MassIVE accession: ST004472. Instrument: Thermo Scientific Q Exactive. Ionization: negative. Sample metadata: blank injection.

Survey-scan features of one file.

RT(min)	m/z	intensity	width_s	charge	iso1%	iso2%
7.34	445.654	5.7e4	5	-	-	-
7.34	942.679	5.3e4	11	-	-	-
7.34	257.924	4.1e4	9	-	-	-
7.35	872.008	1.1e5	12	-	-	-
7.35	786.000	9.6e4	34	-	-	-
7.35	536.322	7.4e4	3	-	-	-
7.35	890.508	7.3e4	2	2	94	-
7.35	750.332	5.9e4	4	-	-	-
7.35	210.931	4.5e4	10	-	-	-
7.35	644.992	4.4e4	3	-	-	-
7.35	369.001	4.3e4	2	-	-	-
7.35	543.492	2.0e5	36	-	-	-
7.35	545.489	1.3e5	33	-	-	-
7.35	943.511	7.5e4	4	-	-	-
7.35	836.340	6.4e4	11	-	-	-
7.35	821.668	6.3e4	4	-	-	-
7.35	819.005	5.8e4	10	-	-	-
7.35	892.005	5.4e4	6	-	-	-
7.35	552.325	5.4e4	2	-	-	-
7.35	763.340	5.1e4	4	-	-	-
7.36	196.063	8.6e4	22	-	-	-
7.36	981.342	6.6e4	8	-	-	-
7.36	198.062	4.3e4	15	-	-	-
7.37	608.324	6.2e4	5	-	-	-
7.37	553.657	4.9e4	3	-	-	-
7.37	764.006	1.1e5	12	-	-	-
7.37	943.012	7.4e4	15	-	-	-
7.37	821.003	7.0e4	4	-	-	-
7.37	839.668	6.5e4	14	-	-	-
7.37	626.991	5.6e4	13	-	-	-
7.37	199.170	4.4e4	5	-	-	-
7.37	115.003	3.7e4	3	-	-	-
7.38	929.005	5.0e4	5	-	-	-
7.38	680.327	4.2e4	4	-	-	-
7.38	594.498	1.1e5	26	-	-	-
7.38	918.009	6.7e4	3	2	91	-
7.38	334.475	4.8e4	2	-	-	-
7.38	145.025	4.7e4	3	-	-	-
7.39	890.008	4.8e4	5	-	-	-
7.40	517.656	6.5e4	3	-	-	-
7.40	621.332	6.1e4	5	-	-	-
7.41	836.008	3.8e5	35	-	-	-
7.41	463.654	2.6e5	28	-	-	-
7.41	678.996	1.2e5	2	-	-	-
7.41	70.926	1.2e5	9	-	-	-
7.41	72.923	8.6e4	9	-	-	-
7.41	195.888	8.4e4	3	-	-	-
7.41	355.484	8.1e4	22	-	-	-
7.41	430.982	6.5e4	9	-	-	-
7.41	748.335	6.4e4	8	-	-	-
7.41	387.478	5.2e4	4	-	-	-
7.41	602.998	4.8e4	3	-	-	-
7.41	805.333	4.6e4	2	-	-	-
7.41	140.922	1.2e5	9	-	-	-
7.41	142.918	1.2e5	3	-	-	-
7.41	87.946	9.2e4	15	-	-	-
7.42	427.985	6.2e4	6	-	-	-
7.42	428.652	6.1e4	5	-	-	-
7.42	982.007	5.7e4	3	-	-	-
7.42	96.960	4.1e4	2	-	-	-
7.42	390.321	7.1e4	7	-	-	-
7.42	552.991	6.7e4	16	-	-	-
7.43	820.337	7.9e4	20	-	-	-
7.43	332.011	4.5e4	3	-	-	-
7.43	369.999	6.3e4	9	-	-	-
7.44	840.002	3.1e5	33	-	-	-
7.44	357.481	9.9e4	19	-	-	-
7.44	512.996	5.8e4	8	-	-	-
7.44	821.001	5.6e4	3	-	-	-
7.44	369.001	5.2e4	9	-	-	-
7.44	145.025	4.9e4	2	-	-	-
7.44	621.998	1.9e5	29	-	-	-
7.44	768.665	1.2e5	5	-	-	-
7.44	891.007	9.1e4	14	-	-	-
7.44	448.649	6.8e4	6	-	-	-
7.44	94.981	6.1e4	18	-	-	-
7.45	141.030	1.1e5	2	-	-	-
7.45	70.965	9.2e4	2	-	-	-
7.45	143.029	9.2e4	2	-	-	-
7.45	892.505	7.9e4	3	-	-	-
7.45	87.999	7.1e4	2	-	-	-
7.45	72.963	6.7e4	2	-	-	-
7.45	732.996	5.0e4	5	-	-	-
7.45	730.667	2.0e5	17	-	-	-
7.45	765.337	2.0e5	21	-	-	-
7.45	945.009	1.2e5	9	-	-	-
7.45	535.655	7.6e4	15	-	-	-
7.45	819.671	7.0e4	11	-	-	-
7.45	532.993	6.9e4	13	-	-	-
7.45	978.680	6.8e4	12	-	-	-
7.45	747.002	6.6e4	6	-	-	-
7.45	693.002	6.0e4	14	-	-	-
7.45	749.665	5.5e4	5	-	-	-
7.45	490.988	5.0e4	3	-	-	-
7.45	365.246	4.9e4	3	-	-	-
7.45	834.509	4.6e4	3	-	-	-
7.45	384.981	4.0e4	5	-	-	-
7.46	439.483	2.0e5	35	-	-	-
7.46	458.995	1.7e5	37	-	-	-
7.46	766.668	1.7e5	23	-	-	-
7.46	87.946	9.4e4	4	-	-	-
7.46	838.254	6.5e4	4	-	-	-
7.46	445.653	5.3e4	3	-	-	-
7.46	924.346	5.2e4	6	-	-	-
7.46	947.005	5.0e4	2	-	-	-
7.47	692.669	3.0e5	32	-	-	-
7.47	641.663	2.4e5	32	-	-	-
7.47	70.926	1.3e5	4	-	-	-
7.47	140.922	1.2e5	4	-	-	-
7.47	142.918	1.2e5	4	-	-	-
7.47	784.003	1.1e5	8	-	-	-
7.47	195.888	8.8e4	4	-	-	-
7.47	72.923	8.6e4	4	-	-	-
7.47	699.325	7.0e4	20	-	-	-
7.47	193.892	6.6e4	4	-	-	-
7.47	785.334	6.2e4	6	-	-	-
7.47	978.013	4.4e4	3	-	-	-
7.47	466.316	4.3e4	3	-	-	-
7.47	144.914	4.1e4	6	-	-	-
7.47	731.998	1.9e5	19	-	-	-
7.47	676.333	1.5e5	18	-	-	-
7.47	534.325	1.1e5	4	-	-	-
7.47	782.006	7.6e4	7	-	-	-
7.47	277.010	3.6e4	2	-	-	-
7.48	927.008	9.4e4	6	-	-	-
7.48	925.676	9.3e4	29	-	-	-
7.48	945.508	7.6e4	8	-	-	-
7.48	481.988	2.7e5	31	-	-	-
7.48	411.317	1.4e5	15	-	-	-
7.48	784.669	5.6e4	4	-	-	-
7.48	783.339	4.7e4	2	-	-	-
7.48	917.009	4.5e4	4	-	-	-
7.48	119.035	4.3e4	7	-	-	-
7.48	198.062	4.2e4	2	-	-	-
7.49	143.970	9.5e4	36	-	-	-
7.49	546.487	8.1e4	34	1	44	-
7.49	943.510	6.1e4	5	-	-	-
7.49	444.988	5.8e4	9	-	-	-
7.49	145.026	5.3e4	2	-	-	-
7.49	427.320	4.8e4	4	-	-	-
7.49	553.657	4.4e4	2	-	-	-
7.49	784.336	2.3e5	33	-	-	-
7.49	660.662	2.2e5	10	-	-	-
7.49	585.996	1.1e5	3	-	-	-
7.49	468.980	8.1e4	36	-	-	-
7.49	464.486	7.0e4	34	-	-	-
7.49	159.066	4.8e4	15	-	-	-
7.50	657.333	1.3e5	5	-	-	-
7.50	639.666	1.3e5	8	-	-	-
7.50	329.981	1.2e5	32	-	-	-
7.50	141.029	1.2e5	3	-	-	-
7.50	603.664	9.6e4	18	-	-	-
7.50	625.327	9.0e4	19	-	-	-
7.50	946.674	5.2e4	4	-	-	-
7.50	489.989	4.5e4	7	-	-	-
7.50	409.486	6.2e4	8	-	-	-
7.51	392.983	1.0e5	32	-	-	-
7.51	982.008	5.5e4	4	-	-	-
7.51	350.994	5.1e4	7	-	-	-
7.51	97.965	4.4e4	3	-	-	-
7.51	802.004	1.8e5	22	-	-	-
7.51	675.667	1.4e5	11	-	-	-
7.51	928.338	8.8e4	13	-	-	-
7.51	929.006	5.8e4	3	-	-	-
7.51	200.931	3.8e4	4	-	-	-
7.52	622.664	1.1e5	15	-	-	-
7.52	787.663	5.2e4	7	-	-	-
7.52	381.985	4.4e4	3	-	-	-
7.52	199.170	3.7e4	4	-	-	-
7.52	300.984	2.8e5	36	-	-	-
7.52	390.321	7.9e4	6	-	-	-
7.52	291.209	6.1e4	27	-	-	-
7.52	569.658	5.7e4	5	-	-	-
7.52	197.884	4.3e4	10	-	-	-
7.52	144.914	4.0e4	2	-	-	-
7.53	465.984	3.4e5	36	-	-	-
7.53	514.993	2.3e5	35	-	-	-
7.53	519.986	2.3e5	36	-	-	-
7.53	785.668	1.9e5	14	-	-	-
7.53	433.491	1.6e5	33	-	-	-
7.53	447.984	1.5e5	22	-	-	-
7.53	837.672	8.4e4	13	-	-	-
7.53	818.339	7.8e4	3	-	-	-
7.53	942.679	7.0e4	10	-	-	-
7.53	680.327	7.1e4	2	-	-	-
7.53	387.478	6.8e4	9	-	-	-
7.53	784.668	5.7e4	7	-	-	-
7.53	229.955	5.7e4	23	-	-	-
7.53	383.983	5.4e4	19	-	-	-
7.53	130.051	5.0e4	33	-	-	-
7.54	729.003	7.5e4	17	-	-	-
7.54	981.343	6.4e4	4	-	-	-
7.54	553.657	5.1e4	2	-	-	-
7.54	892.505	4.9e4	6	-	-	-
7.54	837.254	4.0e4	4	-	-	-
7.55	733.329	8.4e4	17	-	-	-
7.55	490.988	6.3e4	7	-	-	-
7.55	978.680	5.8e4	2	-	-	-
7.55	947.006	5.5e4	7	-	-	-
7.55	436.985	5.4e4	5	-	-	-
